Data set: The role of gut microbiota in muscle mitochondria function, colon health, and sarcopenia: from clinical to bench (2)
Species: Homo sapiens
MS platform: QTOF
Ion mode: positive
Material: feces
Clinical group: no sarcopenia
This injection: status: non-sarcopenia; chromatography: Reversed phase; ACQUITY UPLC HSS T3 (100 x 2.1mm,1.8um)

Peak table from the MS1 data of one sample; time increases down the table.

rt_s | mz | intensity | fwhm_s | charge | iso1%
53 | 274.967 | 6.1e2 | 4 | - | -
53 | 307.015 | 5.4e2 | 2 | - | -
53 | 403.001 | 4.4e2 | 2 | - | -
53 | 387.024 | 4.0e2 | 2 | - | -
53 | 244.016 | 3.6e2 | 2 | - | -
53 | 131.129 | 3.5e2 | 2 | - | -
54 | 83.494 | 9.9e2 | 6 | - | -
54 | 83.061 | 9.0e2 | 3 | - | -
54 | 293.161 | 8.0e2 | 3 | - | -
54 | 122.002 | 6.8e2 | 6 | - | -
54 | 73.975 | 5.8e2 | 6 | - | -
54 | 109.076 | 5.4e2 | 5 | - | -
54 | 130.513 | 3.8e2 | 6 | - | -
54 | 127.124 | 6.8e2 | 3 | - | -
54 | 158.166 | 6.0e2 | 3 | - | -
54 | 126.103 | 5.2e2 | 2 | - | -
54 | 214.981 | 5.0e2 | 7 | - | -
54 | 205.191 | 5.0e2 | 2 | - | -
54 | 196.957 | 4.1e2 | 6 | - | -
55 | 104.993 | 7.2e2 | 5 | - | -
55 | 273.144 | 3.7e2 | 3 | - | -
56 | 51.477 | 9.7e2 | 9 | - | -
56 | 138.000 | 8.4e2 | 13 | - | -
56 | 194.962 | 8.1e2 | 12 | - | -
56 | 243.134 | 6.6e2 | 3 | - | -
56 | 124.076 | 3.7e2 | 2 | - | -
56 | 351.975 | 9.9e2 | 8 | 1 | 26
56 | 78.035 | 7.5e2 | 3 | - | -
56 | 152.071 | 6.0e2 | 3 | - | -
56 | 93.057 | 4.2e2 | 3 | - | -
56 | 226.069 | 3.6e2 | 2 | - | -
57 | 187.108 | 5.7e2 | 2 | - | -
57 | 335.991 | 4.5e2 | 5 | - | -
57 | 169.098 | 4.3e2 | 3 | - | -
57 | 123.055 | 4.1e2 | 2 | - | -
57 | 308.973 | 4.1e2 | 12 | - | -
57 | 50.973 | 3.8e2 | 5 | - | -
57 | 118.086 | 9.8e2 | 4 | - | -
57 | 132.138 | 7.4e2 | 3 | - | -
57 | 139.098 | 5.0e2 | 5 | - | -
57 | 367.953 | 4.8e2 | 8 | - | -
57 | 230.959 | 4.5e2 | 14 | - | -
57 | 240.122 | 3.9e2 | 2 | - | -
58 | 216.206 | 6.7e2 | 2 | - | -
58 | 98.497 | 6.5e2 | 13 | - | -
58 | 104.070 | 5.2e2 | 2 | - | -
58 | 131.117 | 4.2e2 | 2 | - | -
58 | 99.991 | 3.6e2 | 7 | - | -
58 | 195.161 | 3.3e2 | 2 | - | -
58 | 288.107 | 7.0e2 | 2 | - | -
58 | 150.951 | 6.6e2 | 9 | - | -
58 | 165.103 | 6.6e2 | 3 | - | -
58 | 130.087 | 5.3e2 | 7 | - | -
58 | 157.097 | 4.5e2 | 2 | - | -
58 | 84.045 | 3.5e2 | 5 | - | -
59 | 209.964 | 1.1e3 | 11 | - | -
59 | 61.012 | 1.0e3 | 12 | - | -
59 | 270.975 | 7.8e2 | 10 | - | -
59 | 249.979 | 5.8e2 | 5 | - | -
59 | 182.117 | 5.7e2 | 3 | - | -
59 | 137.503 | 4.5e2 | 11 | - | -
59 | 98.470 | 3.8e2 | 7 | - | -
59 | 72.938 | 3.5e2 | 5 | - | -
59 | 287.977 | 3.1e2 | 5 | - | -
59 | 62.019 | 4.6e2 | 8 | - | -
59 | 91.481 | 4.3e2 | 10 | - | -
59 | 223.021 | 3.9e2 | 7 | - | -
59 | 255.964 | 3.5e2 | 8 | - | -
60 | 565.191 | 8.5e2 | 2 | - | -
60 | 153.103 | 6.6e2 | 6 | - | -
60 | 133.060 | 3.7e2 | 2 | - | -
60 | 123.092 | 9.5e2 | 6 | - | -
60 | 117.055 | 9.5e2 | 2 | - | -
60 | 167.093 | 8.9e2 | 3 | - | -
60 | 224.128 | 6.9e2 | 5 | - | -
60 | 196.958 | 2.8e2 | 4 | - | -
61 | 65.994 | 6.4e2 | 11 | - | -
61 | 112.112 | 5.3e2 | 2 | - | -
61 | 260.197 | 4.2e2 | 9 | - | -
61 | 106.981 | 3.4e2 | 4 | - | -
61 | 85.029 | 3.4e2 | 3 | - | -
61 | 256.967 | 2.2e2 | 4 | - | -
61 | 114.127 | 5.8e2 | 2 | - | -
61 | 120.081 | 5.7e2 | 3 | - | -
61 | 62.991 | 3.6e2 | 11 | - | -
62 | 189.160 | 9.1e2 | 3 | - | -
62 | 137.107 | 5.3e2 | 11 | - | -
62 | 78.014 | 4.0e2 | 8 | - | -
62 | 152.071 | 9.4e2 | 3 | - | -
62 | 150.091 | 5.6e2 | 4 | - | -
63 | 99.092 | 8.4e2 | 3 | - | -
63 | 167.118 | 6.2e2 | 4 | - | -
63 | 104.993 | 4.3e2 | 5 | - | -
63 | 158.118 | 8.0e2 | 2 | - | -
64 | 122.055 | 7.7e2 | 3 | - | -
64 | 187.180 | 9.7e2 | 4 | - | -
64 | 204.101 | 4.1e2 | 6 | - | -
66 | 213.160 | 7.2e2 | 3 | - | -
66 | 179.964 | 9.3e2 | 3 | - | -
66 | 171.149 | 6.6e2 | 4 | - | -
